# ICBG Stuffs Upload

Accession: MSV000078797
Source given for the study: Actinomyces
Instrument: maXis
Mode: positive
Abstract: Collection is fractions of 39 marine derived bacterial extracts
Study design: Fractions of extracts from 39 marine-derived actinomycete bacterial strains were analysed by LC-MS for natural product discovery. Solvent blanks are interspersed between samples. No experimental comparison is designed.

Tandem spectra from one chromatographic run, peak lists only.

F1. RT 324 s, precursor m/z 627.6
92.1 | 436; 109.1 | 781; 129.1 | 612; 131.1 | 457; 133.1 | 760; 144.1 | 464; 145.0 | 591; 147.1 | 999; 151.1 | 795; 158.8 | 436; 163.4 | 535; 168.1 | 429; 171.1 | 450; 173.1 | 851; 177.1 | 711; 180.1 | 478; 219.8 | 429; 227.4 | 556; 240.8 | 464; 281.1 | 429; 290.2 | 500; 415.0 | 506; 420.7 | 725; 424.9 | 443; 471.3 | 429; 495.3 | 443; 559.4 | 478; 562.0 | 464; 582.3 | 492; 604.0 | 436; 606.6 | 514; 610.7 | 436; 624.6 | 443; 627.4 | 816; 627.6 | 598; 627.9 | 725

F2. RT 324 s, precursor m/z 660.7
102.1 | 532; 131.7 | 447; 132.1 | 381; 133.1 | 388; 139.1 | 486; 141.0 | 401; 144.1 | 381; 144.6 | 427; 161.1 | 408; 166.6 | 493; 170.4 | 467; 183.7 | 381; 189.0 | 841; 202.1 | 401; 219.1 | 381; 263.1 | 440; 279.6 | 401; 289.2 | 388; 290.9 | 434; 370.5 | 381; 371.7 | 381; 435.7 | 394; 477.3 | 388; 501.3 | 526; 508.3 | 730; 521.8 | 513; 546.0 | 408; 564.3 | 394; 584.7 | 381; 586.3 | 427; 606.6 | 408; 642.6 | 381; 649.7 | 394; 659.1 | 473; 660.4 | 999; 660.6 | 670

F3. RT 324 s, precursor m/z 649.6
102.1 | 540; 124.1 | 211; 133.1 | 567; 141.7 | 208; 144.1 | 221; 146.1 | 228; 150.7 | 237; 151.1 | 336; 159.8 | 214; 163.0 | 185; 174.1 | 208; 175.6 | 204; 178.4 | 198; 191.1 | 198; 195.1 | 234; 199.1 | 231; 202.1 | 188; 205.8 | 211; 216.4 | 204; 235.8 | 221; 245.1 | 214; 270.1 | 214; 275.7 | 185; 288.1 | 191; 291.1 | 264; 298.7 | 204; 314.2 | 198; 380.9 | 204; 438.2 | 185; 526.6 | 191; 536.0 | 198; 537.4 | 195; 573.3 | 297; 648.1 | 188; 649.4 | 613; 649.6 | 999

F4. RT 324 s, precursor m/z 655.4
102.1 | 254; 133.1 | 999; 146.6 | 258; 153.8 | 419; 158.1 | 269; 165.1 | 234; 173.1 | 373; 181.1 | 219; 186.4 | 223; 189.1 | 234; 193.1 | 223; 196.4 | 246; 199.1 | 311; 217.1 | 434; 224.1 | 219; 247.1 | 311; 258.5 | 219; 279.5 | 219; 302.2 | 219; 310.2 | 280; 405.2 | 219; 406.7 | 223; 448.6 | 219; 462.3 | 357; 472.2 | 230; 554.7 | 250; 558.3 | 227; 566.3 | 284; 576.0 | 227; 603.5 | 246; 628.1 | 238; 638.2 | 269; 638.7 | 280; 638.9 | 265; 641.0 | 227; 646.0 | 254

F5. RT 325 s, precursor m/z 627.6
98.7 | 248; 129.1 | 391; 133.1 | 248; 141.0 | 252; 146.4 | 265; 158.1 | 265; 167.6 | 291; 170.1 | 256; 177.1 | 521; 191.1 | 304; 195.1 | 261; 199.1 | 321; 199.4 | 295; 205.8 | 252; 218.8 | 313; 254.5 | 252; 255.5 | 256; 291.1 | 278; 391.6 | 282; 440.2 | 265; 469.8 | 269; 489.3 | 256; 525.1 | 252; 526.0 | 265; 537.3 | 374; 540.5 | 274; 541.0 | 256; 583.6 | 287; 594.6 | 252; 611.4 | 269; 624.1 | 256; 624.4 | 300; 624.6 | 321; 627.4 | 999; 627.6 | 447; 627.9 | 478

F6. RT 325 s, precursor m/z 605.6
94.1 | 308; 102.1 | 706; 103.8 | 308; 124.1 | 303; 133.1 | 785; 145.1 | 303; 146.1 | 303; 155.8 | 333; 158.1 | 432; 161.1 | 303; 165.1 | 333; 166.1 | 452; 173.1 | 447; 173.1 | 303; 174.4 | 318; 177.1 | 870; 179.4 | 298; 239.8 | 328; 247.1 | 408; 257.1 | 333; 291.1 | 323; 295.2 | 393; 407.2 | 472; 411.7 | 298; 447.2 | 323; 477.5 | 318; 523.8 | 412; 526.3 | 303; 537.3 | 368; 569.6 | 313; 591.0 | 328; 604.0 | 333; 605.4 | 999; 605.6 | 537

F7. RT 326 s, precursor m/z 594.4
58.0 | 379; 87.1 | 417; 116.1 | 392; 124.1 | 405; 126.4 | 398; 131.6 | 386; 133.1 | 619; 137.1 | 379; 137.7 | 411; 140.4 | 405; 144.1 | 999; 151.6 | 398; 153.1 | 651; 173.1 | 398; 177.1 | 474; 191.1 | 493; 199.1 | 531; 202.6 | 398; 205.8 | 392; 233.1 | 588; 241.1 | 373; 242.5 | 443; 247.1 | 424; 255.1 | 392; 273.1 | 417; 313.8 | 398; 330.2 | 379; 385.2 | 436; 391.2 | 379; 397.2 | 398; 420.3 | 386; 434.3 | 500; 476.3 | 493; 509.3 | 455; 542.3 | 398; 594.3 | 619

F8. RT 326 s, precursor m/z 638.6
100.0 | 446; 109.1 | 385; 124.1 | 621; 133.1 | 830; 144.1 | 446; 149.1 | 520; 153.1 | 398; 168.4 | 391; 175.1 | 412; 177.1 | 999; 183.1 | 446; 190.1 | 432; 210.1 | 391; 229.1 | 439; 236.2 | 398; 238.1 | 419; 261.1 | 452; 269.0 | 385; 304.2 | 398; 317.1 | 385; 389.2 | 425; 429.9 | 398; 449.2 | 533; 491.3 | 398; 520.0 | 398; 574.1 | 432; 579.6 | 419; 598.8 | 526; 605.6 | 479; 607.0 | 479; 624.4 | 554; 631.4 | 459; 633.4 | 493; 638.4 | 992; 638.6 | 594; 638.7 | 419

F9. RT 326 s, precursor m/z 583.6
102.1 | 377; 117.0 | 617; 124.1 | 622; 124.6 | 354; 133.1 | 451; 144.1 | 348; 145.0 | 382; 145.0 | 371; 163.8 | 360; 165.1 | 434; 166.1 | 360; 172.1 | 411; 175.1 | 462; 180.1 | 559; 189.0 | 388; 193.5 | 428; 199.1 | 434; 199.8 | 417; 202.6 | 365; 203.3 | 360; 219.6 | 394; 233.1 | 617; 241.1 | 559; 358.7 | 377; 390.2 | 394; 453.3 | 605; 471.8 | 360; 500.3 | 360; 527.5 | 354; 540.1 | 388; 550.8 | 371; 552.3 | 354; 580.2 | 365; 581.8 | 360; 583.3 | 639; 583.9 | 999

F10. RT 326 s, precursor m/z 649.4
55.9 | 632; 102.1 | 603; 117.1 | 820; 131.1 | 980; 133.1 | 669; 146.1 | 547; 148.4 | 518; 153.1 | 528; 158.1 | 547; 168.1 | 641; 200.1 | 613; 203.8 | 575; 210.4 | 509; 220.5 | 622; 261.1 | 613; 272.2 | 802; 284.1 | 632; 289.1 | 528; 298.2 | 509; 430.3 | 500; 485.5 | 660; 497.0 | 528; 537.8 | 528; 588.9 | 726; 597.7 | 641; 607.0 | 556; 616.3 | 509; 621.0 | 528; 624.4 | 528; 629.1 | 547; 633.0 | 547; 637.7 | 537; 646.9 | 528; 649.6 | 999

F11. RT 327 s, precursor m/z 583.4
56.2 | 558; 102.1 | 519; 104.0 | 496; 109.1 | 472; 124.1 | 503; 125.1 | 465; 127.1 | 472; 129.1 | 565; 131.1 | 472; 135.7 | 503; 138.0 | 465; 144.1 | 465; 144.1 | 465; 151.1 | 465; 153.1 | 480; 163.0 | 496; 173.1 | 465; 177.1 | 519; 177.1 | 999; 178.4 | 472; 187.1 | 736; 188.1 | 488; 205.1 | 496; 207.1 | 511; 232.6 | 573; 304.5 | 465; 349.2 | 534; 397.2 | 488; 496.9 | 472; 517.3 | 496; 528.7 | 596; 537.0 | 496; 544.9 | 542; 583.3 | 511; 583.6 | 488; 583.7 | 852

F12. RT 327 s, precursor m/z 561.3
81.6 | 567; 109.1 | 837; 115.0 | 567; 118.1 | 549; 123.0 | 558; 131.1 | 576; 133.1 | 567; 151.1 | 540; 159.0 | 666; 161.1 | 540; 166.6 | 567; 168.1 | 594; 177.1 | 954; 178.1 | 612; 189.1 | 567; 203.0 | 594; 210.1 | 531; 214.8 | 657; 243.1 | 891; 247.1 | 585; 269.1 | 657; 291.1 | 702; 310.8 | 576; 332.2 | 999; 345.9 | 594; 375.2 | 783; 380.7 | 549; 408.2 | 576; 434.6 | 648; 447.3 | 540; 461.8 | 549; 478.6 | 567; 510.6 | 567; 553.3 | 684; 559.8 | 540; 561.3 | 837

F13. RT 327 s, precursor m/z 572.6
102.1 | 542; 109.1 | 612; 129.1 | 581; 146.1 | 999; 147.1 | 503; 158.1 | 503; 159.1 | 821; 175.6 | 496; 177.1 | 503; 189.0 | 511; 195.1 | 790; 207.1 | 550; 209.4 | 472; 233.1 | 519; 239.2 | 519; 251.5 | 496; 331.2 | 596; 361.2 | 581; 407.2 | 705; 437.5 | 488; 482.5 | 558; 495.3 | 775; 508.9 | 503; 510.3 | 581; 525.3 | 844; 526.6 | 503; 537.3 | 496; 544.9 | 503; 551.1 | 480; 551.3 | 612; 553.3 | 651; 562.7 | 488; 563.0 | 503; 570.7 | 496; 572.4 | 589; 572.6 | 767

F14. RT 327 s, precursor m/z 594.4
101.0 | 286; 124.1 | 431; 133.1 | 480; 145.0 | 440; 147.1 | 269; 159.8 | 282; 177.1 | 999; 180.1 | 299; 189.0 | 304; 189.6 | 269; 194.1 | 308; 202.1 | 286; 203.1 | 277; 205.8 | 273; 217.5 | 304; 247.1 | 365; 277.1 | 264; 303.1 | 264; 345.2 | 286; 390.2 | 269; 411.7 | 286; 469.8 | 269; 477.3 | 290; 487.9 | 273; 488.0 | 277; 501.3 | 290; 511.6 | 308; 544.8 | 286; 566.3 | 299; 576.1 | 282; 580.3 | 308; 594.4 | 462; 594.6 | 524

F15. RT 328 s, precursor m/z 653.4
79.9 | 337; 124.1 | 463; 133.1 | 872; 133.4 | 353; 138.1 | 508; 139.1 | 331; 153.1 | 519; 158.4 | 375; 168.4 | 331; 173.1 | 331; 177.1 | 679; 180.1 | 337; 188.6 | 353; 202.1 | 519; 203.1 | 530; 216.1 | 348; 218.7 | 331; 224.1 | 392; 233.1 | 508; 253.2 | 392; 341.2 | 337; 399.2 | 337; 433.2 | 442; 466.3 | 408; 492.3 | 469; 507.2 | 431; 521.0 | 375; 592.3 | 375; 611.4 | 348; 613.4 | 364; 651.4 | 353; 651.5 | 370; 653.1 | 905; 653.1 | 552; 653.4 | 657; 653.7 | 999

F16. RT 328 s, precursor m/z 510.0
86.5 | 486; 102.1 | 477; 117.0 | 495; 127.1 | 521; 131.1 | 513; 135.7 | 557; 136.1 | 486; 136.1 | 469; 140.4 | 566; 141.7 | 521; 144.1 | 592; 166.1 | 486; 177.1 | 831; 180.1 | 513; 187.1 | 999; 188.1 | 477; 189.4 | 504; 195.1 | 477; 199.1 | 601; 217.1 | 548; 221.1 | 681; 226.1 | 477; 233.1 | 469; 260.5 | 521; 275.7 | 548; 276.1 | 521; 316.7 | 469; 361.2 | 477; 368.2 | 513; 373.2 | 469; 376.2 | 521; 424.2 | 486; 434.8 | 504; 445.2 | 486; 486.5 | 628

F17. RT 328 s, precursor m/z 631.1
101.1 | 255; 102.1 | 358; 123.1 | 259; 124.1 | 244; 131.1 | 319; 133.1 | 599; 134.1 | 344; 136.4 | 251; 138.1 | 227; 140.1 | 234; 146.0 | 251; 158.1 | 397; 177.1 | 361; 181.6 | 234; 194.4 | 251; 195.1 | 227; 199.1 | 287; 211.1 | 227; 233.1 | 315; 246.6 | 386; 247.1 | 351; 265.1 | 273; 279.1 | 259; 279.8 | 227; 313.2 | 237; 447.2 | 262; 557.0 | 227; 598.1 | 337; 602.9 | 230; 608.7 | 266; 609.4 | 266; 628.4 | 227; 629.4 | 248; 630.9 | 999; 631.1 | 638; 631.4 | 528

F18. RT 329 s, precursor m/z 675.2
109.1 | 274; 109.6 | 261; 124.1 | 265; 133.1 | 389; 146.1 | 455; 146.4 | 270; 151.1 | 495; 153.1 | 279; 153.8 | 261; 158.1 | 256; 201.1 | 265; 202.1 | 252; 246.3 | 256; 257.1 | 287; 261.2 | 274; 277.1 | 371; 307.2 | 265; 327.8 | 252; 384.2 | 265; 389.9 | 270; 402.2 | 283; 412.2 | 287; 440.2 | 287; 484.3 | 270; 597.3 | 380; 638.4 | 252; 640.4 | 256; 642.9 | 252; 645.9 | 265; 646.1 | 279; 672.2 | 261; 673.7 | 349; 674.9 | 999; 675.1 | 411; 675.3 | 261; 675.4 | 327

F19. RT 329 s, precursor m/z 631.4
102.1 | 368; 127.1 | 379; 133.1 | 856; 153.6 | 442; 165.1 | 517; 181.0 | 431; 182.1 | 454; 185.6 | 373; 192.4 | 368; 201.1 | 368; 245.5 | 379; 301.2 | 402; 319.2 | 477; 391.2 | 413; 395.2 | 368; 407.2 | 385; 410.7 | 390; 434.2 | 368; 477.3 | 568; 495.3 | 413; 509.3 | 385; 515.3 | 494; 521.8 | 385; 522.3 | 385; 588.7 | 368; 597.3 | 482; 608.0 | 419; 610.1 | 396; 612.4 | 373; 618.0 | 396; 620.9 | 368; 629.6 | 482; 631.1 | 999; 631.2 | 368; 631.4 | 896; 631.5 | 385

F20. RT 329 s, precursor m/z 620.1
83.3 | 241; 93.0 | 245; 103.1 | 344; 116.1 | 260; 122.1 | 260; 124.1 | 260; 133.1 | 999; 136.4 | 280; 146.1 | 241; 153.1 | 237; 173.1 | 375; 177.1 | 387; 184.6 | 245; 202.1 | 348; 213.1 | 344; 213.1 | 264; 220.5 | 249; 220.8 | 234; 221.1 | 318; 225.1 | 237; 239.6 | 264; 254.1 | 318; 270.5 | 256; 291.1 | 321; 309.1 | 237; 363.2 | 291; 493.3 | 310; 516.1 | 256; 516.7 | 280; 591.6 | 264; 598.1 | 256; 609.1 | 241; 617.1 | 234; 618.2 | 241; 620.1 | 899; 620.4 | 566

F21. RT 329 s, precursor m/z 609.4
102.1 | 420; 109.1 | 416; 126.4 | 261; 133.1 | 946; 133.1 | 290; 145.0 | 518; 146.6 | 302; 158.1 | 375; 168.1 | 281; 168.4 | 261; 180.1 | 257; 185.1 | 473; 187.8 | 253; 201.1 | 265; 203.1 | 359; 211.1 | 265; 213.1 | 322; 233.1 | 269; 265.1 | 355; 297.3 | 273; 380.4 | 261; 417.5 | 261; 433.2 | 253; 483.3 | 379; 507.3 | 290; 535.3 | 620; 565.3 | 290; 574.6 | 306; 576.1 | 257; 595.0 | 261; 607.4 | 762; 607.4 | 342; 609.0 | 310; 609.1 | 840; 609.4 | 999; 609.6 | 265

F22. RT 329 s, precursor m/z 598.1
102.1 | 825; 102.6 | 383; 109.1 | 598; 133.1 | 485; 145.0 | 574; 146.8 | 389; 153.8 | 377; 155.1 | 377; 158.1 | 359; 159.0 | 574; 173.1 | 365; 177.1 | 544; 180.1 | 365; 184.4 | 383; 189.0 | 490; 194.9 | 359; 195.4 | 407; 210.5 | 443; 220.6 | 508; 239.1 | 652; 244.5 | 377; 261.1 | 395; 265.1 | 395; 288.2 | 490; 334.7 | 407; 339.2 | 395; 350.9 | 401; 363.2 | 413; 551.3 | 407; 564.8 | 371; 582.9 | 502; 585.0 | 395; 586.3 | 383; 596.4 | 473; 598.1 | 814; 598.4 | 999

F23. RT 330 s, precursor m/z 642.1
101.1 | 299; 124.6 | 277; 132.1 | 263; 133.1 | 910; 135.7 | 263; 144.1 | 290; 146.6 | 268; 153.8 | 277; 155.1 | 294; 163.8 | 294; 178.1 | 277; 179.1 | 272; 189.0 | 281; 203.1 | 616; 210.5 | 334; 247.6 | 317; 259.6 | 277; 293.8 | 294; 412.2 | 339; 427.9 | 303; 460.2 | 294; 465.3 | 277; 483.0 | 285; 539.3 | 330; 575.7 | 303; 584.0 | 268; 618.0 | 290; 623.4 | 312; 623.6 | 285; 625.4 | 370; 627.0 | 326; 638.7 | 384; 640.6 | 308; 641.9 | 384; 642.1 | 999; 642.4 | 553

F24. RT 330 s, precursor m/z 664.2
133.1 | 856; 146.1 | 415; 147.1 | 307; 158.4 | 430; 166.1 | 328; 173.1 | 312; 177.1 | 563; 191.1 | 333; 198.1 | 333; 206.4 | 343; 211.1 | 328; 221.1 | 343; 228.4 | 297; 263.1 | 312; 299.2 | 323; 317.2 | 394; 318.2 | 287; 332.2 | 312; 472.9 | 302; 496.9 | 312; 540.7 | 302; 592.5 | 374; 598.1 | 297; 611.3 | 364; 624.0 | 302; 624.5 | 312; 630.9 | 302; 630.9 | 318; 631.2 | 292; 635.9 | 364; 636.4 | 302; 636.5 | 292; 638.7 | 353; 662.6 | 446; 664.1 | 400; 664.4 | 999

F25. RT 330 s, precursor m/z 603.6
109.1 | 503; 129.1 | 619; 133.1 | 999; 145.1 | 743; 147.1 | 565; 151.1 | 813; 153.6 | 496; 155.1 | 496; 175.6 | 488; 180.1 | 472; 188.4 | 511; 191.1 | 496; 196.1 | 488; 207.1 | 542; 213.1 | 480; 221.1 | 488; 230.5 | 736; 247.1 | 619; 254.1 | 705; 279.1 | 503; 333.2 | 480; 369.2 | 496; 437.3 | 488; 463.3 | 651; 479.3 | 488; 485.5 | 511; 487.3 | 550; 520.6 | 558; 547.9 | 534; 552.3 | 496; 560.3 | 503; 579.7 | 798; 591.6 | 480; 591.8 | 503; 595.3 | 550; 600.6 | 534

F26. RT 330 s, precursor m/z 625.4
102.1 | 775; 117.1 | 368; 131.1 | 626; 133.1 | 539; 146.1 | 655; 147.1 | 568; 151.1 | 539; 166.1 | 539; 168.1 | 402; 173.6 | 385; 186.4 | 368; 203.1 | 396; 212.8 | 368; 217.6 | 408; 218.6 | 402; 231.1 | 528; 246.6 | 373; 251.1 | 511; 277.1 | 390; 278.1 | 396; 287.1 | 425; 301.2 | 402; 345.2 | 368; 389.2 | 362; 438.2 | 368; 481.3 | 368; 517.0 | 362; 522.6 | 368; 590.3 | 385; 591.9 | 436; 597.8 | 379; 600.2 | 379; 615.4 | 419; 623.4 | 999; 623.7 | 827; 625.7 | 373

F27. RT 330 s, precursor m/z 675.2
78.9 | 409; 92.7 | 429; 94.1 | 409; 109.1 | 429; 112.5 | 416; 124.1 | 449; 133.1 | 630; 158.4 | 469; 166.1 | 442; 177.1 | 543; 197.1 | 389; 197.1 | 402; 201.1 | 416; 202.1 | 784; 219.8 | 476; 331.8 | 429; 359.2 | 463; 383.2 | 429; 435.9 | 422; 461.3 | 409; 461.9 | 442; 485.6 | 416; 506.3 | 429; 522.0 | 436; 528.3 | 389; 544.3 | 442; 615.1 | 449; 618.6 | 416; 630.4 | 456; 639.0 | 530; 658.3 | 409; 661.6 | 523; 667.9 | 416; 672.0 | 483; 673.4 | 449; 675.1 | 999

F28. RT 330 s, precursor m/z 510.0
101.0 | 434; 115.7 | 426; 138.1 | 496; 140.1 | 410; 144.1 | 496; 147.1 | 426; 151.1 | 542; 151.4 | 410; 153.1 | 465; 173.1 | 511; 178.4 | 519; 180.1 | 434; 187.9 | 519; 189.0 | 565; 199.1 | 999; 200.6 | 511; 207.1 | 651; 221.1 | 480; 222.1 | 410; 228.5 | 418; 236.1 | 472; 247.1 | 519; 261.1 | 410; 261.2 | 465; 263.2 | 410; 282.2 | 434; 285.2 | 426; 289.1 | 434; 319.1 | 418; 320.4 | 542; 321.9 | 472; 324.2 | 410; 339.7 | 441; 365.9 | 441; 368.2 | 449; 379.2 | 527

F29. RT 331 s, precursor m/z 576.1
124.1 | 275; 133.1 | 999; 137.1 | 267; 138.0 | 305; 152.1 | 385; 163.8 | 279; 170.1 | 267; 177.1 | 398; 183.1 | 275; 191.1 | 364; 195.1 | 284; 199.8 | 292; 202.1 | 487; 202.6 | 284; 203.1 | 555; 207.1 | 474; 231.1 | 419; 233.1 | 347; 239.6 | 262; 247.1 | 453; 268.6 | 300; 314.5 | 262; 332.2 | 372; 338.5 | 271; 354.2 | 326; 354.7 | 339; 453.9 | 284; 494.3 | 292; 497.6 | 262; 556.9 | 296; 565.5 | 296; 574.3 | 601; 574.5 | 262; 575.8 | 470; 576.1 | 372; 576.3 | 601

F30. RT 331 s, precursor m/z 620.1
101.0 | 479; 118.3 | 452; 127.1 | 424; 133.1 | 766; 136.1 | 445; 141.7 | 459; 144.1 | 424; 146.1 | 417; 158.6 | 452; 177.1 | 999; 194.4 | 452; 195.1 | 520; 217.1 | 417; 224.1 | 431; 227.5 | 417; 231.1 | 424; 238.1 | 486; 370.9 | 417; 404.3 | 520; 421.2 | 527; 429.2 | 417; 432.5 | 424; 444.3 | 438; 494.6 | 438; 503.1 | 424; 509.5 | 445; 554.1 | 465; 591.4 | 431; 591.5 | 712; 601.9 | 643; 609.1 | 445; 612.8 | 465; 618.4 | 753; 619.9 | 424; 620.4 | 581; 620.4 | 787

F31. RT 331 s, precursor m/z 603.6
72.7 | 321; 109.6 | 415; 114.2 | 337; 124.1 | 337; 132.1 | 410; 132.4 | 331; 133.1 | 999; 153.1 | 326; 169.1 | 315; 173.1 | 589; 177.1 | 384; 196.1 | 321; 199.1 | 384; 208.4 | 315; 219.1 | 379; 222.8 | 352; 233.1 | 368; 239.1 | 368; 245.2 | 342; 270.2 | 337; 299.2 | 337; 331.7 | 315; 343.2 | 321; 453.8 | 331; 454.5 | 337; 491.0 | 410; 493.0 | 352; 514.3 | 331; 559.3 | 520; 571.3 | 315; 583.3 | 331; 583.6 | 337; 586.8 | 337; 587.3 | 326; 600.4 | 315; 601.6 | 552

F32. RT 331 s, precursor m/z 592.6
109.1 | 379; 131.1 | 695; 133.1 | 999; 145.0 | 645; 151.1 | 682; 159.1 | 391; 166.1 | 379; 167.1 | 397; 177.0 | 521; 177.1 | 453; 178.8 | 403; 189.0 | 502; 191.1 | 379; 199.1 | 403; 199.3 | 385; 207.9 | 391; 213.1 | 379; 230.5 | 397; 253.1 | 385; 261.1 | 509; 269.1 | 496; 269.8 | 391; 275.2 | 379; 288.8 | 403; 298.8 | 416; 357.2 | 403; 375.2 | 379; 399.2 | 459; 444.7 | 379; 478.3 | 422; 505.3 | 515; 535.8 | 391; 576.6 | 428; 583.0 | 416; 589.7 | 428; 590.1 | 440

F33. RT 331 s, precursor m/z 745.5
94.1 | 331; 98.5 | 524; 124.1 | 368; 133.1 | 999; 146.1 | 325; 172.1 | 381; 180.1 | 350; 195.1 | 325; 197.8 | 362; 199.1 | 531; 210.5 | 381; 211.6 | 343; 217.6 | 343; 218.1 | 350; 225.1 | 418; 233.1 | 331; 281.6 | 356; 284.5 | 343; 339.2 | 712; 346.2 | 506; 357.2 | 343; 385.2 | 337; 396.0 | 337; 397.2 | 343; 405.2 | 368; 458.9 | 425; 521.8 | 425; 545.8 | 343; 551.3 | 368; 621.4 | 325; 707.1 | 393; 711.4 | 368; 711.9 | 337; 712.2 | 362; 745.4 | 537; 745.8 | 593

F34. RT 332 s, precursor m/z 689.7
59.9 | 250; 131.1 | 254; 146.1 | 418; 150.1 | 238; 158.1 | 379; 166.1 | 347; 173.1 | 261; 189.0 | 269; 191.1 | 293; 193.1 | 230; 199.1 | 265; 217.1 | 242; 231.1 | 238; 254.2 | 261; 259.1 | 234; 321.1 | 293; 358.5 | 238; 415.2 | 226; 442.2 | 246; 469.8 | 242; 478.8 | 265; 479.3 | 308; 513.3 | 230; 535.3 | 246; 545.3 | 261; 614.7 | 230; 641.4 | 238; 669.4 | 234; 674.0 | 285; 686.7 | 460; 687.1 | 964; 687.4 | 484; 687.7 | 316; 689.4 | 324; 689.7 | 999; 689.9 | 488

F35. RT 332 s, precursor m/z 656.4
46.9 | 281; 122.1 | 210; 133.1 | 488; 139.1 | 197; 146.1 | 361; 147.1 | 284; 150.8 | 227; 170.4 | 247; 171.1 | 250; 180.1 | 301; 181.1 | 217; 195.1 | 358; 199.1 | 207; 207.1 | 204; 214.3 | 204; 224.1 | 294; 234.1 | 200; 237.6 | 220; 243.1 | 207; 244.2 | 204; 269.1 | 214; 333.2 | 214; 342.7 | 224; 377.2 | 281; 405.4 | 210; 412.3 | 200; 480.3 | 250; 521.3 | 217; 521.4 | 204; 555.3 | 227; 642.1 | 241; 649.4 | 214; 650.4 | 241; 653.4 | 220; 656.4 | 401; 656.6 | 999

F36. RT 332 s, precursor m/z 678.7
57.1 | 416; 109.2 | 384; 111.1 | 397; 116.1 | 384; 124.1 | 384; 127.1 | 410; 131.1 | 416; 133.1 | 794; 133.4 | 378; 136.1 | 391; 143.2 | 397; 146.1 | 423; 158.4 | 397; 164.1 | 391; 164.6 | 378; 178.1 | 435; 197.8 | 397; 201.5 | 384; 253.2 | 384; 263.2 | 384; 338.8 | 384; 396.3 | 461; 457.2 | 435; 459.6 | 378; 551.3 | 429; 556.0 | 416; 560.0 | 461; 580.0 | 442; 637.4 | 384; 639.1 | 423; 650.1 | 442; 672.1 | 525; 676.9 | 532; 678.4 | 608; 678.6 | 999; 678.7 | 391

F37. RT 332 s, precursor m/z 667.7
79.5 | 248; 101.1 | 488; 124.1 | 566; 125.4 | 233; 133.1 | 337; 136.4 | 263; 145.0 | 326; 151.1 | 389; 177.1 | 237; 178.1 | 233; 199.1 | 266; 200.1 | 233; 201.1 | 344; 215.8 | 266; 242.5 | 274; 243.4 | 240; 247.1 | 289; 254.8 | 237; 315.2 | 233; 341.2 | 237; 371.9 | 259; 413.8 | 266; 482.8 | 240; 523.3 | 229; 565.7 | 259; 622.9 | 248; 638.6 | 259; 641.4 | 311; 652.9 | 259; 653.2 | 248; 654.9 | 248; 659.1 | 252; 661.9 | 229; 667.4 | 318; 667.6 | 999; 667.9 | 603

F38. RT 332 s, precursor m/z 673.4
125.7 | 557; 133.1 | 557; 145.1 | 531; 151.1 | 645; 151.6 | 875; 159.1 | 557; 163.4 | 531; 173.1 | 999; 179.8 | 575; 180.1 | 911; 196.1 | 522; 226.4 | 531; 247.1 | 681; 247.5 | 522; 254.1 | 619; 265.1 | 628; 277.1 | 566; 346.2 | 584; 363.2 | 539; 395.6 | 522; 409.2 | 601; 434.3 | 654; 441.2 | 548; 451.3 | 654; 466.3 | 619; 512.7 | 548; 523.6 | 566; 553.3 | 539; 568.4 | 557; 611.4 | 690; 655.4 | 884; 656.4 | 601; 656.9 | 654; 670.6 | 539; 673.4 | 539; 673.4 | 743

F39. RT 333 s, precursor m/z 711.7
86.0 | 281; 102.1 | 335; 131.1 | 262; 133.1 | 999; 135.7 | 296; 138.4 | 286; 146.1 | 291; 149.1 | 369; 158.1 | 306; 165.1 | 296; 179.1 | 281; 197.1 | 267; 209.1 | 310; 212.1 | 281; 217.1 | 281; 256.2 | 291; 307.8 | 267; 408.7 | 325; 411.8 | 291; 463.3 | 310; 464.8 | 330; 466.6 | 301; 476.3 | 276; 486.6 | 257; 500.3 | 286; 554.3 | 262; 580.0 | 281; 584.7 | 286; 632.4 | 378; 659.9 | 271; 661.0 | 262; 661.4 | 262; 708.7 | 276; 711.4 | 504; 711.7 | 625; 711.9 | 330

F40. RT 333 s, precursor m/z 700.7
102.1 | 431; 129.1 | 454; 129.1 | 469; 133.1 | 636; 136.1 | 416; 137.0 | 416; 147.1 | 598; 151.1 | 439; 155.1 | 522; 177.1 | 439; 178.8 | 484; 193.1 | 409; 194.1 | 795; 197.1 | 394; 209.1 | 409; 239.8 | 424; 280.2 | 439; 339.7 | 538; 383.2 | 416; 385.5 | 401; 390.2 | 409; 402.6 | 454; 449.2 | 401; 451.3 | 424; 467.2 | 484; 573.3 | 416; 624.4 | 477; 629.9 | 522; 634.4 | 538; 651.4 | 431; 667.7 | 507; 675.9 | 583; 690.6 | 439; 697.6 | 545; 700.4 | 999; 700.7 | 855
